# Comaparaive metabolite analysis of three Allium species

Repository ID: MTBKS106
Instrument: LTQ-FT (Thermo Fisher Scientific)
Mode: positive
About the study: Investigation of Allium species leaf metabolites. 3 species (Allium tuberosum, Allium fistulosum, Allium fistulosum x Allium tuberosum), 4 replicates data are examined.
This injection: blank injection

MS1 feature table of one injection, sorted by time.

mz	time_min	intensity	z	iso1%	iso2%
1101.771	55.78	8.9e3	-	-	-
609.327	55.81	1.1e4	-	-	-
1123.718	55.81	1.0e4	-	-	-
829.912	55.81	5.2e3	-	-	-
380.033	55.83	3.6e4	-	-	-
415.449	55.83	1.7e4	-	-	-
1495.668	55.83	1.0e4	-	-	-
312.004	55.83	9.3e3	-	-	-
1361.714	55.83	7.7e3	-	-	-
308.009	55.83	6.2e3	-	-	-
829.877	55.86	1.4e4	-	-	-
844.460	55.86	1.1e4	-	-	-
1140.621	55.86	8.7e3	-	-	-
810.270	55.86	8.3e3	-	-	-
1118.693	55.86	5.5e3	-	-	-
378.028	55.86	5.5e3	-	-	-
818.900	55.88	9.5e3	-	-	-
829.845	55.91	5.2e3	-	-	-
1103.673	55.93	8.6e3	-	-	-
818.985	55.95	1.0e4	-	-	-
268.954	55.95	9.4e3	-	-	-
1362.767	55.98	9.5e3	-	-	-
304.634	55.98	9.1e3	-	-	-
810.207	55.98	5.3e3	-	-	-
541.274	56.00	9.4e3	-	-	-
312.998	56.05	2.5e4	-	-	-
1119.731	56.05	1.3e4	-	-	-
1217.516	56.07	2.3e4	-	-	-
1141.661	56.07	1.5e4	-	-	-
1115.520	56.07	1.5e4	-	-	-
1080.223	56.10	2.2e4	-	-	-
820.405	56.10	1.5e4	-	-	-
1217.602	56.10	9.0e3	-	-	-
307.997	56.12	5.1e4	1	14	-
553.932	56.12	4.2e4	-	-	-
1101.667	56.12	3.2e4	-	-	-
415.198	56.12	2.7e4	-	-	-
235.178	56.12	2.7e4	-	-	-
310.004	56.12	2.1e4	-	-	-
609.230	56.12	1.8e4	-	-	-
